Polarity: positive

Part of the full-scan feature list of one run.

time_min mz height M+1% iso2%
12.67 474.351 1.5e1 - -
12.68 581.302 1.4e1 - -
12.68 430.330 1.2e1 - -
12.68 165.991 1.6e1 - -
12.69 473.343 5.4e1 - -
12.69 482.401 1.8e1 - -
12.69 117.964 1.3e1 - -
12.70 130.013 1.2e1 - -
12.71 158.967 4.0e1 - -
12.72 546.320 6.5e1 - -
12.72 145.954 1.7e1 - -
12.73 546.309 6.3e1 - -
12.73 580.326 3.6e1 - -
12.73 452.392 2.6e1 - -
12.73 223.991 1.5e1 - -
12.74 243.883 2.5e1 - -
12.75 143.963 3.7e1 - -
12.75 408.359 2.2e1 - -
12.75 113.019 1.9e1 - -
12.75 423.314 1.7e1 - -
12.76 451.364 2.3e1 - -
12.76 165.986 2.2e1 - -
12.76 623.378 2.1e1 - -
12.76 128.952 2.0e1 - -
12.76 304.193 1.3e1 - -
12.77 622.363 5.8e1 - -
12.77 115.965 3.7e1 - -
12.77 512.423 1.9e1 - -
12.78 429.314 6.7e1 - -
12.78 137.965 2.2e1 - -
12.78 452.384 1.8e1 - -
12.78 158.002 1.7e1 - -
12.79 424.360 3.5e1 - -
12.79 407.335 3.2e1 - -
12.79 303.686 3.1e1 - -
12.79 429.320 6.8e1 - -
12.80 140.996 3.4e1 - -
12.80 186.967 3.2e1 - -
12.81 112.518 2.7e1 - -
12.82 184.985 4.5e1 - -
12.82 101.070 1.7e1 - -
12.84 110.018 3.6e1 - -
12.84 408.360 2.5e1 - -
12.84 430.323 2.7e1 - -
12.86 335.257 4.8e1 - -
12.86 100.012 2.0e1 - -
12.87 407.340 2.8e1 - -
12.87 472.243 1.3e1 - -
12.88 471.253 3.7e1 - -
12.88 562.191 2.4e1 - -
12.88 364.333 1.5e1 - -
12.90 139.989 6.8e1 - -
12.90 117.960 1.3e1 - -
12.90 408.362 3.3e1 - -
12.90 364.325 2.1e1 - -
12.91 565.201 6.0e1 - -
12.91 563.200 3.3e1 - -
12.91 115.967 2.5e1 - -
12.91 145.954 2.2e1 - -
12.92 491.271 7.3e1 - -
12.92 385.294 4.2e1 - -
12.92 473.147 2.0e1 - -
12.92 223.993 2.0e1 - -
12.93 158.964 3.7e1 - -
12.93 468.394 2.4e1 - -
12.93 548.377 2.0e1 - -
12.94 532.261 2.4e1 - -
12.94 566.197 1.8e1 - -
12.94 178.993 1.3e1 - -
12.95 394.346 1.8e1 - -
12.96 143.962 3.9e1 - -
12.97 115.965 3.3e1 - -
12.98 581.333 1.3e1 - -
12.99 580.319 3.8e1 - -
12.99 112.518 2.7e1 - -
13.00 182.963 3.1e1 - -
13.01 497.308 3.4e1 - -
13.01 742.470 3.3e1 - -
13.01 747.412 2.6e1 - -
13.01 184.984 4.6e1 - -
13.01 748.436 1.4e1 - -
13.02 812.464 3.8e1 79 -
13.02 466.709 3.0e1 - -
13.02 897.491 2.1e1 - -
13.02 165.989 1.8e1 - -
13.02 614.488 1.5e1 - -
13.03 622.364 5.3e1 - -
13.03 550.414 4.2e1 - -
13.03 464.216 3.0e1 - -
13.03 926.434 2.7e1 - -
13.03 901.980 2.1e1 - -
13.03 829.440 1.9e1 - -
13.03 145.954 1.6e1 - -
13.03 929.424 1.5e1 - -
13.03 694.451 1.5e1 - -
13.03 467.199 1.5e1 - -
13.03 892.545 1.5e1 - -
13.03 304.194 1.3e1 - -
13.04 589.369 2.5e1 - -
13.05 335.261 5.4e1 - -
